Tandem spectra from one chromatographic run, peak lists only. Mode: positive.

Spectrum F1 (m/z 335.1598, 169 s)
n  m/z  Intensity
1  105.0691  70
2  130.0597  60
3  131.0633  101
4  132.0791  341
5  135.0830  44
6  156.1002  40
7  158.1303  88
8  175.0846  86
9  177.9812  49
10  188.0705  58
11  190.0471  72
12  191.8887  44
13  192.1015  1000
14  193.1017  161
15  270.1413  99
16  274.1230  59
17  277.1053  56
18  308.1181  43

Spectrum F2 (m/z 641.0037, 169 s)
n  m/z  Intensity
1  135.8391  77
2  257.1420  113
3  271.0676  91
4  366.2632  71
5  389.1331  120
6  414.8863  75
7  436.2220  98
8  447.7940  100
9  466.0680  92
10  506.7817  98
11  540.0146  72
12  582.0280  74
13  602.0246  1000
14  603.0287  493
15  607.1580  71
16  617.9544  85
17  622.0390  111
18  641.0068  123

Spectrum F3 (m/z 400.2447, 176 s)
n  m/z  Intensity
1  110.0714  112
2  125.9744  125
3  149.0618  141
4  158.0896  247
5  158.1161  1000
6  158.1857  215
7  159.9715  146
8  161.0932  121
9  167.9725  138
10  186.8786  124
11  192.1009  500
12  204.9660  111
13  238.0968  124
14  246.9215  137
15  247.9399  130
16  285.1712  108
17  314.0790  157
18  395.9699  169

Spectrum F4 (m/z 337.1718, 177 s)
n  m/z  Intensity
1  135.0959  63
2  144.1006  1000
3  145.1038  111
4  178.0813  44
5  182.0882  84
6  192.0623  96
7  194.0869  61
8  225.1264  68
9  226.1131  52
10  234.8383  41
11  237.1232  62
12  242.0358  49
13  243.1717  59
14  247.1139  113
15  276.1214  49
16  279.0549  38
17  289.1135  47
18  337.1702  56

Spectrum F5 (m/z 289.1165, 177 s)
n  m/z  Intensity
1  110.0676  94
2  118.0583  59
3  125.0139  92
4  144.0583  100
5  144.0818  1000
6  145.0611  59
7  145.0869  106
8  146.0530  153
9  147.0472  109
10  162.9934  92
11  192.9454  92
12  200.0932  71
13  212.0862  40
14  213.0880  86
15  224.0438  134

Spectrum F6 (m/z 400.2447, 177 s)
n  m/z  Intensity
1  107.0829  116
2  115.9567  96
3  132.0582  110
4  158.1180  1000
5  159.1221  187
6  161.0438  131
7  163.0335  101
8  192.1001  148
9  195.0676  104
10  197.0830  116
11  209.0859  104
12  218.9529  96
13  225.9695  96
14  229.9215  150
15  273.1305  128
16  290.0221  105
17  316.7820  99
18  332.0688  142

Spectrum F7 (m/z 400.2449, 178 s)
n  m/z  Intensity
1  113.9516  182
2  115.9612  302
3  126.9664  160
4  144.0872  153
5  144.1044  167
6  152.9272  185
7  154.0803  120
8  158.1165  1000
9  170.9649  124
10  197.0992  112
11  199.0157  129
12  206.9794  125
13  238.0515  175
14  251.0940  125
15  285.9734  125
16  286.9764  119
17  304.1172  120
18  339.1266  117

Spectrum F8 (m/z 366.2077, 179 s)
n  m/z  Intensity
1  110.0686  259
2  130.1083  148
3  135.0675  204
4  138.0657  171
5  144.1063  150
6  146.0242  183
7  148.0737  178
8  151.0759  201
9  158.1214  171
10  181.0966  158
11  187.9362  171
12  208.0523  190
13  208.0929  1000
14  220.2222  150
15  224.1572  157
16  261.1354  372
17  274.9796  146
18  309.1526  628

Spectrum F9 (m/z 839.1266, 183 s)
n  m/z  Intensity
1  144.0992  57
2  218.1151  1000
3  219.0139  67
4  219.1212  148
5  220.1246  64
6  274.9531  118
7  343.0525  81
8  408.2264  75
9  436.9890  82
10  522.9960  57
11  557.2045  61
12  622.0168  154
13  631.1287  58
14  632.7115  71
15  644.0134  75
16  674.1413  60
17  705.8406  61
18  714.1809  57

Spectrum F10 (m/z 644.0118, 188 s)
n  m/z  Intensity
1  140.1047  181
2  159.1251  128
3  213.1355  139
4  230.1199  115
5  248.9823  158
6  289.9759  145
7  382.1370  138
8  397.9823  109
9  415.9818  120
10  438.1040  112
11  438.1655  132
12  455.9905  159
13  481.1115  119
14  542.0999  162
15  602.0250  1000
16  602.1174  162
17  621.0730  107
18  644.0170  480

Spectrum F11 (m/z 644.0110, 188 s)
n  m/z  Intensity
1  213.1100  93
2  229.1519  83
3  239.1060  87
4  244.1246  75
5  269.1443  93
6  274.9450  100
7  275.9286  78
8  280.9875  78
9  294.9718  112
10  366.9815  84
11  499.0547  101
12  540.0095  136
13  582.0312  121
14  602.0215  1000
15  603.0268  252
16  619.9463  81
17  639.9518  191
18  644.0093  604

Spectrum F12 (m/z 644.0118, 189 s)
n  m/z  Intensity
1  119.9977  107
2  195.1006  135
3  197.0939  121
4  213.1202  135
5  294.1269  127
6  317.9934  137
7  359.1985  120
8  386.1292  170
9  392.1961  113
10  393.9671  148
11  432.2153  110
12  525.9982  130
13  528.1274  130
14  562.0182  164
15  597.9709  107
16  602.0167  1000
17  603.0241  150
18  644.0114  221

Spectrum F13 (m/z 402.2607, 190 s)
n  m/z  Intensity
1  140.0072  107
2  144.1009  1000
3  144.1280  154
4  145.1034  97
5  148.0788  102
6  148.8760  97
7  158.1185  730
8  175.9828  132
9  206.9738  85
10  211.0727  139
11  224.1218  117
12  235.0821  94
13  245.1899  104
14  248.9796  90
15  257.1815  84
16  291.0310  172
17  341.2421  152
18  373.0991  152

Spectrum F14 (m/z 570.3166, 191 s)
n  m/z  Intensity
1  133.0788  726
2  173.7874  557
3  189.1289  924
4  199.1044  642
5  230.0109  708
6  271.1946  604
7  275.0158  708
8  283.0344  575
9  303.9615  868
10  358.2132  642
11  358.8189  594
12  392.9846  943
13  395.9609  849
14  399.2637  547
15  426.0092  1000
16  457.0361  858
17  460.0415  736
18  492.0724  698

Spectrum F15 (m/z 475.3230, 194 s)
n  m/z  Intensity
1  164.1119  127
2  168.1027  99
3  192.1021  119
4  198.2122  131
5  209.1038  127
6  222.8706  117
7  225.1221  109
8  241.1038  96
9  258.1027  123
10  263.0948  119
11  265.0341  103
12  342.0876  181
13  376.0258  91
14  392.1207  130
15  393.1046  104
16  428.0843  127
17  467.2142  143
18  475.3183  1000

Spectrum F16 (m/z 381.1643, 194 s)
n  m/z  Intensity
1  151.0309  123
2  158.1185  155
3  171.0526  96
4  178.0477  110
5  204.0633  208
6  222.0748  1000
7  222.1392  88
8  245.9334  83
9  248.9235  95
10  250.0714  90
11  251.0802  95
12  259.0841  87
13  270.9077  111
14  280.9362  96
15  295.1873  103
16  309.1969  130
17  319.1089  82
18  353.9645  98

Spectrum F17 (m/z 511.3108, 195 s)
n  m/z  Intensity
1  116.0735  235
2  156.0697  76
3  156.0957  150
4  158.1159  813
5  160.1216  74
6  167.0682  91
7  203.1184  73
8  210.0828  95
9  213.1217  1000
10  213.2084  73
11  214.1219  156
12  227.1425  89
13  228.9125  89
14  248.1070  101
15  300.1016  164
16  364.2340  120
17  404.0301  137
18  420.0996  73

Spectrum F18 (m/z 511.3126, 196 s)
n  m/z  Intensity
1  102.0523  159
2  158.1179  792
3  160.9886  146
4  184.1510  96
5  199.1247  107
6  208.0959  140
7  213.1213  1000
8  215.1189  126
9  227.0428  113
10  234.9953  178
11  257.0529  127
12  275.1649  108
13  281.1501  134
14  285.0724  113
15  348.1315  107
16  403.2301  177
17  429.1958  105
18  481.2228  96

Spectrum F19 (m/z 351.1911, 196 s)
n  m/z  Intensity
1  98.0905  131
2  99.0938  35
3  158.1164  1000
4  159.1179  121
5  206.0591  40
6  235.9588  38
7  323.0694  33
8  330.8922  33

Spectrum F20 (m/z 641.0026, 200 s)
n  m/z  Intensity
1  144.1013  65
2  243.1733  66
3  244.1789  101
4  271.1682  116
5  286.9887  67
6  300.9814  65
7  332.1034  64
8  335.0205  63
9  362.1100  78
10  388.9156  55
11  518.0032  88
12  541.0112  56
13  562.9987  57
14  582.0170  130
15  602.0177  1000
16  603.0345  150
17  604.0148  58
18  640.9942  65

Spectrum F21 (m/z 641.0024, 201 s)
n  m/z  Intensity
1  209.0421  75
2  243.1667  86
3  272.9336  81
4  279.9797  91
5  384.1398  82
6  393.1140  81
7  416.9905  96
8  455.9792  79
9  464.4494  79
10  540.0090  128
11  552.5177  89
12  562.0098  102
13  582.0233  104
14  599.9942  78
15  602.0248  1000
16  603.0319  300
17  619.9507  104
18  640.9993  233

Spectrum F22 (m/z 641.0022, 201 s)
n  m/z  Intensity
1  132.1072  98
2  144.1013  61
3  157.1245  61
4  279.1257  53
5  328.0041  78
6  407.0208  54
7  455.9840  78
8  476.9705  66
9  518.0067  63
10  520.0007  60
11  540.0054  120
12  540.0483  76
13  582.0438  63
14  598.9166  56
15  602.0292  1000
16  603.0173  70
17  637.9199  55
18  639.4879  70

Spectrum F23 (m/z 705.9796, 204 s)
n  m/z  Intensity
1  256.1790  118
2  273.1386  104
3  380.1749  105
4  395.0812  102
5  398.2088  285
6  424.9970  102
7  441.1494  137
8  512.7142  205
9  541.7141  127
10  603.0175  150
11  606.6812  102
12  623.0505  118
13  637.0870  104
14  644.0133  1000
15  645.0085  371
16  646.0306  118
17  659.9610  108
18  705.9792  396

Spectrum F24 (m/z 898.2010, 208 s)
n  m/z  Intensity
1  218.1108  72
2  277.1749  1000
3  278.1339  93
4  278.1767  192
5  644.0085  135

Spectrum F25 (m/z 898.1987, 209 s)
n  m/z  Intensity
1  218.1137  37
2  275.1611  47
3  277.1761  1000
4  278.1432  32
5  278.1787  157
6  279.1775  32
7  643.9996  125
8  645.0097  41

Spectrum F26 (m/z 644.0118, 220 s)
n  m/z  Intensity
1  245.0695  125
2  279.9663  163
3  280.9715  163
4  317.1341  232
5  333.1757  186
6  349.0928  133
7  393.1165  155
8  517.9932  152
9  534.7182  138
10  535.0263  136
11  539.9986  194
12  570.1263  130
13  580.1273  120
14  602.0193  1000
15  602.9863  142
16  620.8603  139
17  639.9608  138
18  641.3779  142

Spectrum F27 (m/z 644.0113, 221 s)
n  m/z  Intensity
1  176.0705  84
2  192.1059  70
3  213.1145  71
4  321.0770  75
5  328.9955  97
6  333.9465  72
7  416.1774  120
8  458.0650  79
9  523.9214  88
10  539.9897  85
11  582.0170  197
12  597.3069  93
13  602.0289  1000
14  603.0220  181
15  638.0018  80
16  639.9947  92
17  642.3840  85
18  644.0087  468

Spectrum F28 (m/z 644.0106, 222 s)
n  m/z  Intensity
1  213.1232  95
2  249.0242  104
3  268.8777  102
4  318.0924  103
5  351.1382  119
6  455.9890  134
7  478.9856  136
8  518.0006  169
9  582.0218  204
10  582.8237  106
11  584.1998  108
12  590.2796  141
13  599.9645  122
14  602.0200  830
15  619.9793  106
16  637.9596  129
17  639.9584  115
18  644.0082  1000

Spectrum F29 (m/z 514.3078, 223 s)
n  m/z  Intensity
1  124.0795  405
2  133.0826  1000
3  135.0901  218
4  144.0963  253
5  175.1006  269
6  178.1138  285
7  179.1108  225
8  221.1382  487
9  235.9586  215
10  288.9583  199
11  294.0051  294
12  295.1131  218
13  348.0151  237
14  363.0563  291
15  376.9100  275
16  381.0393  313
17  384.9654  209
18  450.0035  279

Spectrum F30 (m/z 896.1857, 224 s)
n  m/z  Intensity
1  275.1585  1000
2  275.2200  70
3  275.2463  77
4  276.1585  139
5  277.1757  189
6  295.1832  73
7  315.2978  73
8  331.1573  106
9  374.1479  81
10  447.8572  85
11  457.1123  82
12  484.1845  106
13  491.0149  71
14  566.9387  78
15  644.0021  692
16  644.0626  85
17  645.0153  172
18  803.3244  92

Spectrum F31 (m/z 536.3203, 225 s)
n  m/z  Intensity
1  102.0669  397
2  122.0592  361
3  133.0859  1000
4  177.1110  798
5  178.0967  393
6  221.0736  262
7  221.1389  266
8  237.1184  385
9  265.1591  512
10  266.1689  306
11  347.1975  290
12  349.0259  298
13  358.1256  322
14  361.0683  349
15  398.0657  254
16  432.0550  341
17  437.2320  313
18  457.1086  262

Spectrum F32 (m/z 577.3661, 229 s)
n  m/z  Intensity
1  102.0674  281
2  105.1071  160
3  133.0872  309
4  134.0864  175
5  177.1105  1000
6  199.1207  171
7  237.1254  162
8  251.0467  226
9  261.1403  160
10  262.1199  192
11  352.1048  181
12  374.0961  154
13  392.8569  145
14  423.3983  186
15  435.2281  160
16  447.0747  156
17  461.2393  145
18  544.2315  175

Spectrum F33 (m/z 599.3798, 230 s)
n  m/z  Intensity
1  104.9997  198
2  124.0790  462
3  133.0830  1000
4  134.0862  184
5  146.0931  166
6  155.0959  384
7  161.0983  166
8  166.0914  162
9  177.1108  854
10  181.0749  192
11  221.1419  334
12  229.9622  188
13  353.2145  160
14  438.9651  184
15  448.1707  168
16  481.2570  168
17  559.2114  178
18  591.3774  178

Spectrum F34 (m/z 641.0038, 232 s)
n  m/z  Intensity
1  192.0676  105
2  265.9475  99
3  291.9385  88
4  345.1225  91
5  363.1370  98
6  392.0703  103
7  413.2777  135
8  469.8561  138
9  479.0644  111
10  485.0071  133
11  501.0495  93
12  540.0251  108
13  567.1465  90
14  602.0221  1000
15  602.1912  103
16  603.0126  125
17  604.0267  88
18  641.0049  270

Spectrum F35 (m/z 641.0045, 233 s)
n  m/z  Intensity
1  177.1112  169
2  291.1868  116
3  293.9915  85
4  341.1447  75
5  342.1721  80
6  353.9552  71
7  391.1237  76
8  471.4176  118
9  499.2053  73
10  532.2308  133
11  540.0223  161
12  542.0063  105
13  602.0203  1000
14  604.0659  95
15  604.2060  85
16  605.2786  133
17  607.1608  93
18  637.9869  100

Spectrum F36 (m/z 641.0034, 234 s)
n  m/z  Intensity
1  124.0807  148
2  131.0686  163
3  133.0660  121
4  133.0822  180
5  144.1106  118
6  177.1115  435
7  184.9552  142
8  219.1301  144
9  221.1362  488
10  340.9661  137
11  399.2609  121
12  497.0138  141
13  519.0150  125
14  602.0210  1000
15  622.0204  172
16  623.9977  128
17  635.3800  148
18  641.0049  299

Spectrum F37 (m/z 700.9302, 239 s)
n  m/z  Intensity
1  133.0843  119
2  176.0269  119
3  177.1109  265
4  178.1152  104
5  221.1358  121
6  231.0593  81
7  270.8687  118
8  319.1901  96
9  340.8009  104
10  456.9952  85
11  515.1978  128
12  523.2341  92
13  535.0780  133
14  546.1868  103
15  550.7218  78
16  583.9619  103
17  644.0070  1000
18  672.3052  95

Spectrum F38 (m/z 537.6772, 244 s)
n  m/z  Intensity
1  97.0562  144
2  133.0832  1000
3  134.0849  118
4  155.0998  162
5  177.1093  402
6  221.1389  123
7  238.9676  129
8  239.1494  144
9  245.1402  110
10  265.1603  109
11  295.1687  107
12  378.1280  140
13  440.1567  140
14  489.2367  132
15  490.3493  117
16  491.2483  140
17  502.2552  123
18  527.2485  112

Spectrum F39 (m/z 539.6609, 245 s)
n  m/z  Intensity
1  99.0819  140
2  133.0835  1000
3  144.0748  255
4  175.0909  106
5  177.1114  431
6  221.1291  93
7  232.8339  105
8  261.9520  83
9  263.1008  85
10  305.1512  120
11  343.0554  147
12  399.2567  97
13  407.1109  74
14  454.9838  75
15  478.2450  179
16  507.2693  102
17  526.3129  93
18  537.7898  93

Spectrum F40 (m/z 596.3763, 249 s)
n  m/z  Intensity
1  133.0846  1000
2  144.0773  337
3  155.0968  144
4  166.0926  134
5  168.1013  134
6  175.0996  177
7  177.1092  169
8  178.1173  118
9  197.9883  106
10  199.1261  118
11  218.1102  99
12  239.1423  113
13  255.0923  105
14  361.7336  120
15  468.9869  114
16  507.6045  144
17  525.2880  122
18  552.3167  118

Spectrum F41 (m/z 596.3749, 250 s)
n  m/z  Intensity
1  124.0810  218
2  131.0711  211
3  133.0847  1000
4  144.1034  169
5  162.9162  126
6  166.0830  194
7  168.1098  315
8  177.1107  732
9  221.1371  261
10  263.1431  132
11  290.1659  138
12  345.2135  125
13  379.1710  125
14  383.7601  164
15  401.0899  118
16  408.9064  126
17  432.1762  128
18  451.4684  121

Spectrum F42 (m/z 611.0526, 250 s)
n  m/z  Intensity
1  102.0679  195
2  117.0918  107
3  123.1119  107
4  124.0804  321
5  133.0836  1000
6  159.1020  186
7  166.0909  170
8  168.1052  124
9  175.0894  255
10  177.1095  772
11  178.1249  94
12  188.1080  107
13  219.1179  116
14  221.1392  86
15  243.1494  122
16  265.1672  142
17  369.1381  102
18  493.7586  93

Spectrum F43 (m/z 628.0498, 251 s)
n  m/z  Intensity
1  102.0663  133
2  113.0615  273
3  133.0849  1000
4  166.0854  131
5  177.1056  272
6  178.1092  113
7  221.1401  124
8  239.0837  139
9  261.0424  115
10  265.1724  156
11  393.9718  137
12  414.2460  131
13  466.8879  116
14  536.9591  157
15  586.0765  162
16  611.3231  139
17  624.0408  154
18  625.0384  244

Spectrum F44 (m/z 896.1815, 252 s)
n  m/z  Intensity
1  236.0500  87
2  274.0928  58
3  275.1624  1000
4  276.1656  457
5  288.9135  50
6  316.1779  48
7  347.0293  62
8  434.7335  48
9  545.9346  55
10  609.4924  52
11  633.0300  61
12  644.0157  143
13  662.8964  67
14  772.0030  49
15  787.8798  64
16  789.2917  66
17  790.8884  57
18  792.8134  81

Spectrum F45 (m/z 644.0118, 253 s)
n  m/z  Intensity
1  177.1096  236
2  199.1275  146
3  211.0612  153
4  250.9158  188
5  292.9175  115
6  330.9594  129
7  373.0322  138
8  425.2057  153
9  434.6758  263
10  531.0129  143
11  538.0193  143
12  540.0027  117
13  571.2354  182
14  582.0137  238
15  601.9243  146
16  602.0190  649
17  619.9528  117
18  644.0121  1000

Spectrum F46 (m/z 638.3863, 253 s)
n  m/z  Intensity
1  102.0694  176
2  111.0714  158
3  133.0892  413
4  155.1017  190
5  161.1208  224
6  168.0848  135
7  175.0967  241
8  177.1030  166
9  210.9193  234
10  221.1320  132
11  223.1475  130
12  315.0228  127
13  317.9935  130
14  424.1939  141
15  497.9890  141
16  542.0015  135
17  602.0195  1000
18  603.0233  281

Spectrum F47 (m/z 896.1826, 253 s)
n  m/z  Intensity
1  100.9458  102
2  126.0556  121
3  208.0609  84
4  275.1590  1000
5  276.1657  760
6  282.1446  84
7  336.2232  135
8  392.9319  125
9  514.2908  108
10  542.1529  87
11  562.9393  91
12  642.9457  95
13  644.0200  87
14  646.4112  91
15  672.6608  95
16  741.9473  119
17  786.1229  89
18  802.3293  83

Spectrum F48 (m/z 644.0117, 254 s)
n  m/z  Intensity
1  165.1113  142
2  177.1096  150
3  221.1358  148
4  314.0880  154
5  320.1208  126
6  321.8215  108
7  374.8243  122
8  408.7243  110
9  466.2631  120
10  533.7328  158
11  562.0229  118
12  582.0178  209
13  600.9220  138
14  602.0217  923
15  602.1317  213
16  632.0231  182
17  641.4928  124
18  644.0118  1000

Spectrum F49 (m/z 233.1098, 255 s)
n  m/z  Intensity
1  124.0189  60
2  151.0308  1000
3  152.0311  127
4  233.1097  121

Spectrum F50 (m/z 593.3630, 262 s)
n  m/z  Intensity
1  115.0778  178
2  117.0891  459
3  124.0782  254
4  133.0851  1000
5  144.1045  112
6  146.0938  128
7  175.0945  208
8  177.0879  131
9  177.1099  521
10  216.0503  142
11  221.1365  393
12  223.1515  122
13  255.0957  126
14  334.8889  113
15  336.1242  138
16  393.1959  161
17  481.2505  219
18  525.2702  145

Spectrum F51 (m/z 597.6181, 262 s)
n  m/z  Intensity
1  120.0799  184
2  124.0785  437
3  133.0829  1000
4  146.0916  295
5  177.1102  717
6  199.1282  253
7  210.1119  219
8  221.1365  694
9  262.0869  215
10  265.1643  173
11  284.1387  200
12  309.1943  222
13  353.2343  205
14  364.2115  198
15  394.2276  285
16  437.2612  169
17  456.4877  228
18  570.3062  192

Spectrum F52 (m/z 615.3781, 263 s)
n  m/z  Intensity
1  102.0658  321
2  117.0891  125
3  124.0807  257
4  133.0849  1000
5  144.0739  296
6  146.0889  151
7  175.0945  173
8  177.1106  987
9  184.1624  123
10  206.9941  140
11  221.1333  184
12  302.1038  130
13  308.1815  144
14  328.2418  126
15  427.2132  134
16  452.7986  130
17  481.9875  130
18  518.6984  133

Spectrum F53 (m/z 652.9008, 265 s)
n  m/z  Intensity
1  124.0791  120
2  133.0854  1000
3  146.0948  154
4  168.1080  161
5  177.1091  447
6  178.1144  104
7  196.0838  66
8  202.1262  63
9  221.1359  181
10  223.0899  67
11  250.1555  80
12  265.1599  100
13  287.1444  64
14  301.1425  80
15  309.1877  181
16  437.2403  64
17  523.2808  75
18  613.3346  74

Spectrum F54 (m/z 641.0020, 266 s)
n  m/z  Intensity
1  102.0693  378
2  124.0788  159
3  133.0854  1000
4  150.0470  135
5  155.0975  358
6  177.1119  773
7  178.1125  141
8  188.1018  127
9  219.1224  234
10  221.1350  201
11  230.0984  146
12  240.1069  138
13  309.1870  240
14  415.2566  140
15  447.0245  140
16  542.0000  126
17  582.0137  155
18  602.0237  744

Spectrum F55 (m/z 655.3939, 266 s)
n  m/z  Intensity
1  97.0681  190
2  131.0694  248
3  133.0842  1000
4  144.0770  335
5  155.0949  363
6  161.0638  123
7  177.1128  875
8  187.0954  165
9  194.1423  145
10  221.1369  253
11  223.1431  205
12  232.1221  144
13  245.1348  135
14  265.1653  237
15  283.1738  156
16  327.0338  129
17  413.2171  134
18  499.2345  124

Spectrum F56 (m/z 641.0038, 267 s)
n  m/z  Intensity
1  124.0827  265
2  133.0912  215
3  177.1135  1000
4  187.9672  204
5  264.1144  232
6  290.0135  246
7  301.1737  229
8  321.1457  215
9  420.2136  193
10  445.1679  201
11  459.2917  193
12  463.2475  198
13  531.6698  226
14  560.9543  212
15  582.0002  204
16  601.8880  237
17  602.0200  620
18  603.0206  260

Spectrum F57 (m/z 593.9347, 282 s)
n  m/z  Intensity
1  113.0555  162
2  117.0893  316
3  124.0794  209
4  133.0833  1000
5  136.0391  148
6  138.0324  283
7  164.0978  162
8  174.0721  181
9  175.0866  223
10  177.1118  391
11  207.0449  172
12  210.1052  143
13  236.9296  176
14  267.1003  155
15  300.1453  184
16  349.1991  245
17  375.2108  156
18  530.0797  170

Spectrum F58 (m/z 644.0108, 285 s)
n  m/z  Intensity
1  124.0793  210
2  133.0827  186
3  177.1143  212
4  188.1019  188
5  201.1145  265
6  295.1497  196
7  348.9449  196
8  371.2437  171
9  455.9767  188
10  457.1374  231
11  466.7853  202
12  485.2571  186
13  528.9324  208
14  582.0148  243
15  602.0251  976
16  603.0286  177
17  603.9581  184
18  644.0124  1000

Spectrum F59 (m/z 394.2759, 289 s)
n  m/z  Intensity
1  98.0945  80
2  109.0966  77
3  133.0628  187
4  134.0693  79
5  135.0764  113
6  150.0203  52
7  150.0600  83
8  150.0876  270
9  151.0721  195
10  194.1258  54
11  209.1350  76
12  214.1592  68
13  232.1667  1000
14  233.1727  216
15  234.1705  63
16  247.9324  52
17  327.9921  55
18  338.9925  60

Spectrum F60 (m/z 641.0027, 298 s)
n  m/z  Intensity
1  115.0735  107
2  133.0651  87
3  160.9260  145
4  177.1078  158
5  309.9970  127
6  339.1941  88
7  367.0119  87
8  409.1457  81
9  460.3316  103
10  468.4486  138
11  541.0199  83
12  559.0183  88
13  579.1569  86
14  582.0399  84
15  585.0732  81
16  601.9489  94
17  602.0233  1000
18  637.2363  82

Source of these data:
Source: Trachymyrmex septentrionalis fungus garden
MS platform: maXis
This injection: latitude and longitude as deposited: 33.08 N, 81.77 W; extract: dichloromethane-methanol 2:1; material: fungus garden; method: reverse phase C18, ESI positive, maXis Q-TOF
Project: IIN - Fungus-growing T. septentrionalis Gardens Extracts LC-MS/MS
Keywords: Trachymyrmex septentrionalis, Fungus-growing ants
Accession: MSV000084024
